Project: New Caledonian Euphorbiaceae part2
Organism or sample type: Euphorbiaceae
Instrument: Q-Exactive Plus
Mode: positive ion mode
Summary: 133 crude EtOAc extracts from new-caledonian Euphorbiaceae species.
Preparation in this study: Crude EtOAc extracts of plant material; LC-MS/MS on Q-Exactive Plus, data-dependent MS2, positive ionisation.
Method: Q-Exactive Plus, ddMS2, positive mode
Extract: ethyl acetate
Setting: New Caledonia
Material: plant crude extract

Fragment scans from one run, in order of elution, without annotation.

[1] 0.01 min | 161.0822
- 54.0345 9.8
- 67.0296 6.7
- 68.0501 46.2
- 69.0453 6.8
- 79.0296 6.4
- 93.0451 72.3
- 95.0607 9.7
- 96.0447 25.9
- 111.0554 5.7
- 119.0607 21.9
- 120.0559 82.4
- 121.0635 24.3
- 134.0714 28.2
- 161.0823 100.0

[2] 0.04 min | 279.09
- 71.0860 7.3
- 149.0234 100.0
- 182.0040 5.7
- 206.1007 5.7
- 219.0580 5.8
- 261.2137 5.4
- 279.0937 27.2

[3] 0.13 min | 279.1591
- 71.0860 6.9
- 100.9469 4.2
- 149.0234 100.0

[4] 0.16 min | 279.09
- 80.1081 4.4
- 149.0234 100.0
- 150.0272 4.7
- 271.9126 4.8
- 279.0934 24.5

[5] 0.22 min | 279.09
- 121.0698 5.4
- 144.8498 6.4
- 149.0234 100.0
- 219.0557 7.1
- 279.0940 29.4

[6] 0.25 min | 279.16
- 105.0974 4.4
- 149.0234 100.0
- 150.0256 6.1
- 270.7113 4.6

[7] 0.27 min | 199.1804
- 52.1907 5.7
- 56.2117 4.9
- 63.8697 14.8
- 63.8732 100.0
- 74.0969 22.1
- 80.4937 5.6
- 96.7676 21.7
- 102.5238 5.4
- 111.7102 5.6
- 122.9763 5.4
- 180.8279 6.0

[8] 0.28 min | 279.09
- 57.0707 6.6
- 148.9121 6.7
- 149.0235 100.0
- 219.0582 6.1
- 225.9087 5.6
- 279.0929 27.4

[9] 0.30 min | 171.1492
- 72.0450 54.3
- 83.0862 6.6
- 89.0714 100.0
- 171.1492 68.7

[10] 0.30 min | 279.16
- 88.0441 5.4
- 101.9102 5.6
- 149.0235 100.0

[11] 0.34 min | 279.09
- 71.0861 7.0
- 108.8503 4.1
- 149.0233 100.0
- 219.0559 8.9
- 238.0905 4.8
- 279.0929 27.8

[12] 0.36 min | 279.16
- 71.0861 6.6
- 149.0233 100.0
- 176.2081 6.3

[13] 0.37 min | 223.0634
- 63.8663 100.0
- 96.7746 19.3
- 101.8624 5.0
- 166.6532 6.0
- 182.8106 5.4

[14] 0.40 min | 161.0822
- 54.0346 7.8
- 67.0296 7.3
- 68.0501 40.1
- 93.0451 58.3
- 95.0606 10.4
- 96.0450 8.7
- 105.0704 6.7
- 119.0608 25.8
- 120.0558 78.0
- 121.0637 31.6
- 129.1405 6.7
- 134.0714 9.4
- 136.0503 8.0
- 161.0824 100.0

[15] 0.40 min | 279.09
- 57.5588 6.2
- 65.2496 38.2
- 112.5436 5.0
- 134.4498 5.5
- 149.0232 100.0
- 149.8217 5.1
- 182.3302 5.1
- 217.7138 6.0
- 228.6624 5.6
- 245.5050 5.3
- 249.3400 5.6
- 279.0930 31.0

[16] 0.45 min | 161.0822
- 54.0342 7.7
- 59.0549 5.7
- 68.0500 34.3
- 79.0295 9.2
- 93.0451 63.8
- 95.0606 12.8
- 96.0449 11.6
- 105.0760 5.9
- 111.0556 6.3
- 119.0610 10.5
- 120.0559 68.2
- 121.0637 28.1
- 134.0712 13.4
- 161.0823 100.0

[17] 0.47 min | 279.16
- 81.0757 4.7
- 87.0163 4.7
- 149.0234 100.0
- 186.8486 5.7

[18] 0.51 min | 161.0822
- 54.0346 9.1
- 68.0501 40.1
- 82.9291 7.9
- 93.0449 52.1
- 95.0606 21.9
- 96.0446 34.4
- 113.1090 9.1
- 119.0605 14.1
- 119.0854 8.6
- 120.0556 100.0
- 121.0635 13.0
- 161.0821 92.2

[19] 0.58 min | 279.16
- 149.0234 100.0
- 195.2051 4.3
- 272.1627 4.8

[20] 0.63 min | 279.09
- 53.1882 5.1
- 55.6548 4.4
- 56.0934 4.4
- 58.3653 4.6
- 65.8339 20.0
- 65.8370 4.6
- 71.0861 5.8
- 86.7267 4.7
- 95.4730 4.6
- 149.0231 100.0
- 157.7598 5.0
- 279.0930 23.6

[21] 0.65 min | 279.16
- 70.0142 5.1
- 149.0236 100.0
- 166.9958 6.0

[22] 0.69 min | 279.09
- 149.0234 100.0
- 219.0563 4.8
- 253.3138 4.6
- 279.0935 28.1

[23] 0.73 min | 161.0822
- 54.0346 7.4
- 62.0478 5.0
- 67.0297 6.7
- 68.0500 32.9
- 79.0295 8.6
- 92.0498 5.5
- 93.0452 70.7
- 95.0606 12.7
- 96.0447 30.5
- 105.0701 6.6
- 120.0559 73.3
- 121.0635 29.1
- 134.0713 12.8
- 161.0825 100.0

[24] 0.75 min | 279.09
- 56.0011 4.4
- 78.9252 4.4
- 101.9055 4.9
- 146.8191 4.3
- 149.0233 100.0
- 228.8651 4.7
- 279.0940 23.6

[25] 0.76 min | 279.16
- 149.0234 100.0
- 155.1259 5.2
- 219.0565 5.5
- 269.9186 4.6

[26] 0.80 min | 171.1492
- 72.0450 60.3
- 83.0860 9.8
- 89.0713 100.0
- 164.0695 5.1
- 171.1491 77.0

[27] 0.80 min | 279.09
- 149.0233 100.0
- 182.9743 6.0
- 219.0551 5.8
- 279.0927 27.9

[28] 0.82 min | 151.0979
- 67.0296 22.1
- 68.0330 11.4
- 68.0500 11.3
- 69.0453 15.7
- 82.0657 4.9
- 83.0608 8.8
- 84.0562 7.3
- 109.0766 14.7
- 110.0715 51.1
- 110.0833 8.0
- 111.0793 84.8
- 124.0870 17.9
- 134.0712 12.9
- 151.0975 100.0

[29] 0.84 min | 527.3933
- 63.9325 100.0
- 144.1193 5.6
- 243.8627 5.7
- 318.7925 9.9
- 325.8143 5.8
- 336.8031 48.5
- 338.9172 6.0
- 346.7862 13.3
- 354.8136 25.8
- 364.7972 64.5
- 377.8070 8.6
- 382.8088 23.8
- 422.8014 36.0
- 527.3916 8.7

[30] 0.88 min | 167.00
- 61.0114 27.0
- 62.0192 9.9
- 78.0139 16.7
- 79.0217 40.2
- 114.9866 10.1
- 115.9643 10.3
- 116.9094 10.8
- 134.9198 58.6
- 139.0004 18.8
- 141.0161 14.6
- 142.9669 55.4
- 143.9670 11.9
- 152.9304 15.1
- 157.0110 100.0

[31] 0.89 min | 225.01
- 55.9351 11.2
- 61.0113 19.1
- 62.0192 100.0
- 64.0149 7.7
- 71.9299 19.5
- 72.9378 11.3
- 90.9482 12.9
- 118.9250 11.0
- 137.0118 22.9
- 146.9960 13.4
- 150.9509 8.3
- 155.0222 8.9
- 165.0067 73.7
- 183.0167 8.7

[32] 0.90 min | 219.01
- 61.0114 25.6
- 79.0217 5.6
- 134.9562 50.4
- 150.9511 37.0
- 152.9669 19.8
- 157.0110 55.9
- 158.0137 9.3
- 159.0066 100.0
- 168.9617 9.0
- 174.9517 6.9
- 178.9457 11.9
- 192.9623 48.3
- 200.9991 7.7
- 219.0093 10.6

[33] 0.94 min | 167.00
- 61.0113 27.6
- 78.0139 10.6
- 79.0217 28.2
- 88.9530 9.3
- 90.9481 9.0
- 116.9094 11.5
- 120.0809 8.3
- 134.9197 58.9
- 139.0001 18.1
- 141.0161 16.2
- 142.9669 44.1
- 143.9670 13.3
- 152.9303 16.3
- 157.0109 100.0

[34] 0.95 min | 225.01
- 55.9352 9.6
- 61.0113 14.5
- 62.0192 100.0
- 71.9299 17.6
- 72.9377 9.7
- 90.9481 10.9
- 118.9251 11.8
- 137.0118 27.9
- 146.9959 15.3
- 155.0224 10.1
- 165.0066 94.9
- 166.0076 7.1
- 178.9457 7.2
- 183.0172 12.8

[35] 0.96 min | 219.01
- 61.0113 23.4
- 134.9562 20.3
- 150.9511 14.0
- 152.9667 9.1
- 157.0111 65.9
- 158.0146 13.8
- 159.0065 100.0
- 174.9509 5.6
- 178.9464 6.5
- 192.9621 51.9
- 201.0002 6.9
- 219.0097 10.2

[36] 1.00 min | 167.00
- 61.0113 26.0
- 78.0139 7.6
- 79.0217 26.2
- 88.9529 6.7
- 90.9480 8.4
- 116.9093 10.3
- 134.9197 51.7
- 139.0002 17.6
- 141.0160 14.3
- 142.9669 41.1
- 143.9671 11.1
- 150.9510 6.6
- 152.9304 12.2
- 157.0109 100.0

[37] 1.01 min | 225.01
- 55.9351 10.5
- 61.0113 12.6
- 62.0192 95.3
- 71.9300 12.6
- 72.9377 9.0
- 90.9483 9.9
- 118.9249 10.8
- 137.0118 31.6
- 146.9954 15.3
- 150.9512 9.6
- 155.0228 10.9
- 165.0067 100.0
- 166.0080 7.7
- 183.0175 11.4

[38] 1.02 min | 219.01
- 61.0114 22.7
- 134.9565 21.3
- 150.9515 17.4
- 152.9664 7.5
- 157.0111 59.4
- 158.0148 14.6
- 159.0065 100.0
- 174.9512 8.1
- 178.9457 6.5
- 192.9621 45.4
- 200.9996 7.4
- 219.0101 12.5

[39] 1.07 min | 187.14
- 55.9351 12.4
- 79.0217 7.8
- 88.0220 6.2
- 105.9350 9.6
- 114.0915 100.0
- 118.9426 5.8
- 128.9508 8.2
- 135.9454 4.2
- 142.9503 17.5
- 163.9402 9.0
- 181.9509 4.6

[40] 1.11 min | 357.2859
- 96.0812 15.8
- 113.1076 4.9
- 114.0916 97.4
- 131.1180 34.4
- 209.1649 25.8
- 226.1912 8.1
- 227.1753 100.0
- 228.1786 4.5
- 244.2019 59.8
- 322.2486 12.4
- 339.2753 13.4
- 340.2589 35.4
- 357.2859 53.5

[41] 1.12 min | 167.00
- 61.0113 20.6
- 78.0139 5.7
- 79.0217 19.5
- 88.9532 6.1
- 90.9481 6.3
- 107.0857 6.4
- 116.9094 6.9
- 134.9198 42.9
- 139.0003 14.8
- 141.0159 14.4
- 142.9669 35.7
- 143.9673 8.8
- 152.9303 11.2
- 157.0109 100.0

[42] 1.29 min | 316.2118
- 57.0706 4.5
- 84.0812 6.0
- 85.0653 7.7
- 102.0917 6.8
- 115.0391 8.3
- 123.1172 4.9
- 159.0651 26.8
- 176.0916 29.3
- 216.1229 100.0
- 217.1263 4.5
- 316.2114 19.1

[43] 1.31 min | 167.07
- 61.0113 23.6
- 79.0217 18.2
- 88.9527 7.2
- 90.9479 7.7
- 116.9091 9.3
- 134.9197 45.7
- 139.0001 18.1
- 141.0158 13.7
- 142.9669 17.2
- 143.9673 11.0
- 149.0233 6.2
- 152.9301 11.7
- 157.0109 100.0
- 167.0701 70.6

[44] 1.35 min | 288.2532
- 62.0607 14.3
- 69.0704 9.4
- 85.0652 4.4
- 102.0916 100.0
- 128.1069 4.1
- 184.1694 4.3
- 202.1801 23.1
- 288.2529 41.9

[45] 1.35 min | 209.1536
- 55.0550 13.1
- 64.0452 11.3
- 83.0496 24.9
- 83.0860 12.5
- 93.0702 10.3
- 95.0495 18.6
- 107.0858 28.5
- 121.1013 100.0
- 151.1117 10.1
- 163.1480 21.4
- 167.1432 15.2
- 185.9278 11.9
- 203.9381 22.9
- 209.1532 8.5

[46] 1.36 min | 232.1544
- 55.0549 5.9
- 96.0812 5.0
- 101.0597 4.6
- 114.0916 100.0
- 132.1019 18.8
- 214.1438 26.0

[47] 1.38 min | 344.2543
- 89.0602 8.6
- 96.0812 6.8
- 114.0915 100.0
- 131.1179 17.9
- 227.1752 33.0
- 228.1588 11.2
- 244.2012 12.9
- 326.2432 14.8
- 327.2266 11.2

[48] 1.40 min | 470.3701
- 96.0811 21.4
- 114.0915 100.0
- 131.1180 20.8
- 209.1647 44.0
- 226.1910 19.0
- 227.1752 87.2
- 228.1593 12.6
- 244.2018 46.8
- 322.2484 29.0
- 340.2586 38.0
- 357.2856 51.5
- 452.3588 18.1
- 453.3427 24.1
- 470.3697 43.6

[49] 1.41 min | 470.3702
- 96.0810 20.9
- 114.0915 100.0
- 131.1179 18.6
- 209.1646 41.1
- 226.1911 18.7
- 227.1752 72.1
- 228.1786 16.3
- 244.2017 41.0
- 322.2487 24.4
- 340.2582 34.8
- 357.2856 37.5
- 358.2898 15.3
- 453.3456 20.6
- 470.3697 29.1

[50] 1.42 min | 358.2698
- 69.0704 4.6
- 96.0813 9.3
- 114.0915 100.0
- 131.1179 4.2
- 132.1019 10.9
- 209.1650 12.2
- 227.1752 31.9
- 228.1593 62.3
- 245.1857 27.8
- 340.2598 11.6
- 341.2429 13.2
- 358.2691 15.2

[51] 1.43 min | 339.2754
- 65.9694 1.6
- 65.9726 1.6
- 69.0703 1.4
- 96.0812 13.5
- 113.1074 3.0
- 114.0915 31.2
- 131.1179 1.4
- 209.1647 11.5
- 226.1913 3.8
- 227.1754 15.5
- 322.2458 2.7
- 339.2751 100.0

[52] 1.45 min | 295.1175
- 121.0649 11.8
- 139.0753 41.9
- 151.1117 91.7
- 161.0960 15.2
- 165.0546 100.0
- 165.0911 13.9
- 175.1116 11.8
- 179.1064 20.5
- 181.1223 22.3
- 189.0910 28.4
- 207.1014 74.6
- 221.1173 20.3
- 234.9883 31.2
- 295.1175 31.1

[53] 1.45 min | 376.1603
- 109.0651 21.2
- 137.0597 19.4
- 145.0495 78.2
- 155.0702 66.1
- 165.0548 14.5
- 175.0753 13.5
- 179.1065 12.2
- 189.0908 21.7
- 207.1015 34.1
- 217.0857 24.2
- 235.0966 17.4
- 249.1117 12.3
- 263.0911 21.5
- 295.1174 100.0

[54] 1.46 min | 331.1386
- 109.0650 57.7
- 137.0593 34.4
- 145.0495 100.0
- 149.0962 26.7
- 151.1120 34.3
- 155.0698 41.6
- 161.0959 26.1
- 165.0551 32.7
- 165.0911 27.6
- 175.0754 46.0
- 189.0912 46.2
- 193.0862 39.8
- 207.1012 65.7
- 217.0856 41.7

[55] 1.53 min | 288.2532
- 62.0607 27.9
- 64.8863 2.0
- 64.8899 2.8
- 69.0704 8.7
- 84.0813 7.4
- 85.0652 3.5
- 102.0916 41.8
- 128.1070 3.1
- 148.1333 4.5
- 184.1695 35.5
- 188.1644 20.1
- 202.1800 34.0
- 288.2529 100.0

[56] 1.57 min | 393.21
- 71.0860 1.5
- 106.8640 1.0
- 140.0629 0.9
- 149.0232 11.4
- 150.0265 5.3
- 266.1840 4.8
- 311.9436 1.0
- 393.2092 100.0

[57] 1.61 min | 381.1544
- 109.0651 34.9
- 155.0706 45.8
- 163.0754 38.3
- 205.0858 100.0
- 209.0811 40.8
- 213.0909 61.5
- 253.1223 59.5
- 255.1379 49.2
- 271.1328 74.5
- 281.1166 44.6
- 299.1277 70.0
- 317.1391 36.8
- 319.1526 51.7
- 327.1225 42.7

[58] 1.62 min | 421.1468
- 99.0213 1.9
- 227.0042 1.8
- 262.0460 2.0
- 262.7348 2.1
- 313.7292 1.8
- 339.9854 1.7
- 359.1449 3.7
- 363.1613 8.8
- 403.1378 2.3
- 421.1460 100.0

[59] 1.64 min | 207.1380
- 67.0548 11.8
- 85.0652 10.2
- 95.0860 100.0
- 107.0858 19.5
- 119.0857 23.4
- 121.1013 16.2
- 123.0807 65.9
- 147.1168 19.7
- 149.0961 55.8
- 161.1324 23.6
- 165.1271 12.6
- 184.9693 33.2
- 189.1274 22.5
- 207.1379 25.9

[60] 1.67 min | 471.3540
- 96.0811 25.7
- 114.0915 100.0
- 132.1019 13.7
- 209.1647 41.8
- 227.1752 52.3
- 228.1592 90.3
- 245.1857 46.8
- 322.2488 30.7
- 340.2592 29.1
- 341.2422 46.5
- 358.2699 53.5
- 453.3430 39.2
- 454.3295 11.9
- 471.3535 45.8

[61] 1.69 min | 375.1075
- 67.0549 59.5
- 95.0495 99.4
- 123.0443 100.0
- 147.0443 33.6
- 157.1011 34.3
- 171.0805 38.3
- 173.0961 36.8
- 185.0961 79.2
- 187.0756 31.0
- 193.0495 37.2
- 199.0748 31.3
- 201.0907 34.7
- 213.0910 44.9
- 259.0963 29.7

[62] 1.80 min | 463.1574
- 52.9299 2.1
- 211.2655 2.3
- 387.1402 4.4
- 419.1659 18.4
- 445.6532 2.1
- 463.1574 100.0

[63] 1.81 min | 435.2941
- 54.0775 1.3
- 63.9739 20.6
- 67.0870 1.4
- 139.0385 1.5
- 264.0632 1.6
- 285.2234 1.5
- 292.6866 1.8
- 435.2937 100.0

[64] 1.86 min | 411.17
- 59.0498 89.0
- 169.0496 48.2
- 169.0861 41.6
- 169.1014 43.8
- 185.0959 44.3
- 187.0755 42.3
- 187.1113 44.4
- 189.0911 53.6
- 213.0912 70.2
- 215.1064 100.0
- 219.1014 78.6
- 229.1221 94.6
- 231.1017 41.7
- 243.1019 68.0

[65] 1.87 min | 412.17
- 59.0498 100.0
- 151.0390 38.7
- 169.0497 43.7
- 169.1011 39.8
- 187.1117 56.7
- 189.0911 58.2
- 213.0908 86.9
- 215.1066 96.2
- 219.1015 68.6
- 229.1221 63.8
- 231.1015 42.1
- 241.0856 40.1
- 243.1016 46.3
- 253.1214 38.9

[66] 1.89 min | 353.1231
- 81.0704 36.7
- 85.0653 25.2
- 95.0495 28.6
- 97.0650 15.1
- 109.0651 100.0
- 123.0442 33.4
- 125.0601 14.4
- 127.0754 53.0
- 137.0597 78.4
- 153.0546 48.4
- 155.0702 85.4
- 181.0495 21.0
- 227.1069 15.1
- 243.1018 17.1

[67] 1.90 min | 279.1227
- 81.0704 13.5
- 85.0650 9.3
- 95.0495 19.9
- 109.0651 68.8
- 111.0442 8.5
- 123.0442 41.1
- 125.0598 46.1
- 127.0755 26.6
- 137.0596 66.0
- 149.0233 30.0
- 155.0702 100.0
- 187.1118 10.7
- 215.1062 12.3
- 233.1171 22.4

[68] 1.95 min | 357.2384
- 85.0652 24.4
- 96.0811 9.2
- 113.0599 14.6
- 114.0915 100.0
- 132.1020 9.7
- 190.1227 6.7
- 207.1491 4.2
- 208.1331 21.8
- 227.1751 6.1
- 228.1593 25.4
- 245.1856 7.8

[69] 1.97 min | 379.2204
- 65.5522 13.4
- 97.8881 2.9
- 187.4236 2.5
- 379.2201 100.0

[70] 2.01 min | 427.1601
- 95.0496 38.5
- 109.0652 37.2
- 121.0651 44.8
- 125.0235 100.0
- 137.0598 52.1
- 147.0806 36.6
- 149.0597 44.9
- 159.0806 37.5
- 163.0754 35.4
- 177.0549 42.1
- 187.1117 36.3
- 215.1066 49.9
- 243.1011 43.1
- 359.1141 40.0

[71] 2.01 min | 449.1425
- 54.0331 3.1
- 65.0983 20.5
- 103.1245 3.3
- 171.0264 8.0
- 251.0802 3.3
- 287.0546 15.9
- 301.1057 5.9
- 355.1151 3.5
- 369.0945 3.7
- 431.1306 30.1
- 449.1418 100.0

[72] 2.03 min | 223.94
- 55.9351 8.4
- 61.0112 7.4
- 62.0191 100.0
- 71.9299 12.0
- 72.9377 8.0
- 90.9481 11.4
- 118.9251 7.2
- 134.9564 6.7
- 137.0117 6.1
- 150.9515 6.4
- 155.9751 9.1
- 165.0064 25.4
- 165.0544 10.2
- 177.9567 7.2

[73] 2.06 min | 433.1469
- 206.0535 1.5
- 242.0208 1.6
- 318.8043 1.6
- 389.1574 14.5
- 433.1466 100.0

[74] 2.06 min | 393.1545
- 95.0496 23.8
- 97.0651 20.8
- 121.0649 40.8
- 125.0593 31.0
- 137.0595 24.3
- 147.0804 100.0
- 149.0234 48.1
- 150.0265 46.0
- 185.0959 58.6
- 193.0859 69.0
- 203.1063 30.6
- 213.0911 57.0
- 231.1017 43.7
- 301.1068 43.2

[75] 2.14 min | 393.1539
- 95.0495 32.2
- 97.0650 32.4
- 121.0648 47.1
- 125.0597 59.0
- 137.0594 45.7
- 145.0647 27.9
- 147.0802 100.0
- 149.0595 28.0
- 157.1008 42.6
- 185.0957 69.5
- 193.0856 65.2
- 203.1065 35.3
- 213.0906 61.8
- 231.1012 45.8

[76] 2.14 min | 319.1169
- 81.0703 42.1
- 95.0494 95.8
- 97.0650 51.5
- 109.0649 100.0
- 123.0441 79.9
- 127.0753 64.6
- 137.0596 65.8
- 141.0544 44.2
- 143.0853 84.8
- 155.0700 41.2
- 165.0543 89.5
- 171.0800 50.0
- 227.1060 41.5
- 319.1171 51.1

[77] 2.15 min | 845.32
- 433.1461 100.0
- 434.1496 77.0
- 435.1534 22.1

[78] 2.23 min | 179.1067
- 61.0114 5.5
- 93.0703 12.7
- 105.0702 9.2
- 107.0858 32.6
- 119.0857 5.3
- 121.0650 5.1
- 133.1013 57.6
- 134.9562 23.8
- 150.9510 17.6
- 152.9667 7.4
- 157.0110 7.4
- 161.0961 26.2
- 174.9848 7.0
- 179.1066 100.0

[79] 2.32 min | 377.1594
- 59.0499 69.3
- 109.0651 43.3
- 123.0442 38.4
- 137.0597 35.3
- 155.0703 54.0
- 163.0390 18.6
- 253.1223 19.4
- 262.0834 35.2
- 277.1067 21.4
- 299.1277 78.5
- 301.1071 30.0
- 327.1225 75.8
- 359.1487 100.0
- 377.1592 46.9

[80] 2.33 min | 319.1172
- 95.0495 53.3
- 109.0650 72.9
- 123.0441 41.7
- 127.0754 36.8
- 137.0597 37.5
- 155.0703 37.6
- 165.0547 54.3
- 199.1118 41.9
- 205.0495 100.0
- 209.0959 37.3
- 211.1116 40.3
- 227.1064 68.0
- 255.1014 49.5
- 301.1066 36.1

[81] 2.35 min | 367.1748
- 59.0499 68.3
- 85.0651 70.2
- 107.0858 57.2
- 109.0650 64.9
- 135.0805 100.0
- 137.0597 73.9
- 159.0805 52.6
- 165.0909 91.2
- 185.0962 81.7
- 187.1118 62.5
- 211.1113 56.8
- 213.0906 61.7
- 225.1267 73.4
- 231.1012 54.8

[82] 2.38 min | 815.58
- 115.9858 0.6
- 242.2679 0.6
- 537.5593 0.6
- 815.5809 100.0

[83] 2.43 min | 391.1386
- 83.0134 35.6
- 95.0497 26.5
- 97.0290 35.3
- 97.0654 22.1
- 161.0600 24.9
- 177.0553 25.8
- 189.0551 63.7
- 201.0912 22.2
- 217.0504 24.1
- 225.0910 22.5
- 239.1073 26.9
- 267.1024 37.5
- 295.0968 21.9
- 359.1130 100.0

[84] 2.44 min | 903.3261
- 185.0423 5.3
- 355.1156 6.8
- 445.1472 25.3
- 463.1578 100.0
- 464.1606 12.6

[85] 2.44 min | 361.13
- 69.0341 84.0
- 95.0497 55.3
- 113.0237 65.9
- 121.0649 48.9
- 135.0441 47.0
- 137.0597 60.5
- 147.0804 67.6
- 157.1014 88.7
- 161.0600 46.4
- 185.0961 99.8
- 191.0706 100.0
- 213.0912 76.1
- 241.1220 71.2
- 315.1232 58.1

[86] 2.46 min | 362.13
- 55.0186 44.3
- 67.0185 40.8
- 69.0342 100.0
- 95.0132 42.1
- 95.0495 39.0
- 113.0236 97.7
- 137.0598 69.1
- 157.1013 76.0
- 161.0598 55.7
- 185.0961 63.6
- 201.0910 51.1
- 223.1118 45.0
- 241.1223 87.5
- 315.1229 60.7

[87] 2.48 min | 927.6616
- 927.6608 100.0

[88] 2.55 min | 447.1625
- 64.0561 9.7
- 64.0600 6.1
- 97.9475 0.9
- 261.7610 1.0
- 371.1476 7.8
- 372.1511 1.2
- 403.1716 20.6
- 404.1771 4.2
- 415.1361 4.3
- 447.1620 100.0

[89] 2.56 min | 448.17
- 114.0920 2.1
- 371.1470 13.2
- 372.1498 2.9
- 403.1729 45.6
- 404.1752 19.9
- 415.1365 8.0
- 416.1400 3.2
- 448.1656 100.0

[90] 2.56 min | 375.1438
- 69.0341 55.1
- 95.0132 62.6
- 99.0444 54.9
- 127.0390 86.2
- 157.0647 76.5
- 159.0805 58.5
- 173.0597 69.9
- 189.0910 100.0
- 201.0545 62.6
- 219.0650 52.7
- 223.1114 59.4
- 251.1067 75.7
- 269.1167 56.6
- 375.1441 50.5

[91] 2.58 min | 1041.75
- 1040.7457 91.1
- 1041.7479 100.0
